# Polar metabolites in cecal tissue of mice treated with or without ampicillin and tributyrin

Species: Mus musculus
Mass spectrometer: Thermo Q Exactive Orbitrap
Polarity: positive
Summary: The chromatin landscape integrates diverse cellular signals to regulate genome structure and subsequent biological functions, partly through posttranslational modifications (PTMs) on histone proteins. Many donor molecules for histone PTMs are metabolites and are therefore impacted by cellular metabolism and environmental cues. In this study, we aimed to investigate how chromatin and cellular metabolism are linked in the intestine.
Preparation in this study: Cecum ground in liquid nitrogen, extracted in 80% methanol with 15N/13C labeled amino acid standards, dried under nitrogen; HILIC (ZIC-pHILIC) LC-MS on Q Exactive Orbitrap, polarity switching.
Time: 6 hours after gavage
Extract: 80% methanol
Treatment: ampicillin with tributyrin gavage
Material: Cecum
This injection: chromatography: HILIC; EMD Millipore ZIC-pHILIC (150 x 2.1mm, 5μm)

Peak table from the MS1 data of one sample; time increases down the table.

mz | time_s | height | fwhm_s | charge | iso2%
358.162 | 873 | 1.8e5 | 38 | - | -
235.075 | 873 | 1.6e5 | 13 | - | -
220.064 | 873 | 1.6e5 | 11 | - | -
189.098 | 873 | 1.5e5 | 15 | - | -
204.134 | 873 | 1.3e5 | 15 | - | -
273.148 | 873 | 1.2e5 | 19 | - | -
192.087 | 873 | 1.1e5 | 13 | - | -
156.102 | 873 | 8.5e4 | 35 | - | -
404.176 | 873 | 8.1e4 | 11 | - | -
185.116 | 873 | 7.5e4 | 15 | - | -
475.178 | 873 | 3.5e5 | 13 | 1 | -
150.076 | 875 | 3.0e5 | 15 | - | -
203.103 | 875 | 2.2e5 | 21 | - | -
163.071 | 875 | 1.4e5 | 15 | - | -
351.212 | 875 | 1.4e5 | 17 | - | -
395.166 | 875 | 1.2e5 | 13 | - | -
330.094 | 875 | 9.3e4 | 11 | - | -
87.044 | 875 | 9.1e4 | 13 | - | -
96.044 | 875 | 8.4e4 | 35 | - | -
230.096 | 875 | 8.3e4 | 43 | - | -
228.117 | 875 | 8.0e4 | 13 | - | -
686.098 | 875 | 1.7e5 | 16 | 1 | -
473.177 | 875 | 1.2e5 | 11 | 1 | -
688.114 | 875 | 1.1e5 | 15 | - | -
696.256 | 875 | 9.7e4 | 24 | 1 | -
702.072 | 875 | 7.2e4 | 16 | 1 | -
102.128 | 877 | 4.1e5 | 52 | - | -
291.097 | 877 | 2.8e5 | 15 | 1 | -
206.102 | 877 | 2.4e5 | 20 | - | -
305.134 | 877 | 1.9e5 | 13 | - | -
200.068 | 877 | 1.4e5 | 15 | - | -
226.082 | 877 | 1.0e5 | 15 | - | -
326.127 | 877 | 6.8e4 | 15 | - | -
457.169 | 877 | 2.0e5 | 15 | 1 | 7
227.114 | 879 | 5.9e5 | 17 | - | -
110.057 | 879 | 5.2e5 | 7 | - | -
70.065 | 879 | 4.2e5 | 7 | - | -
255.134 | 879 | 2.4e5 | 15 | - | -
198.089 | 879 | 2.0e5 | 18 | - | -
238.045 | 879 | 1.7e5 | 20 | - | -
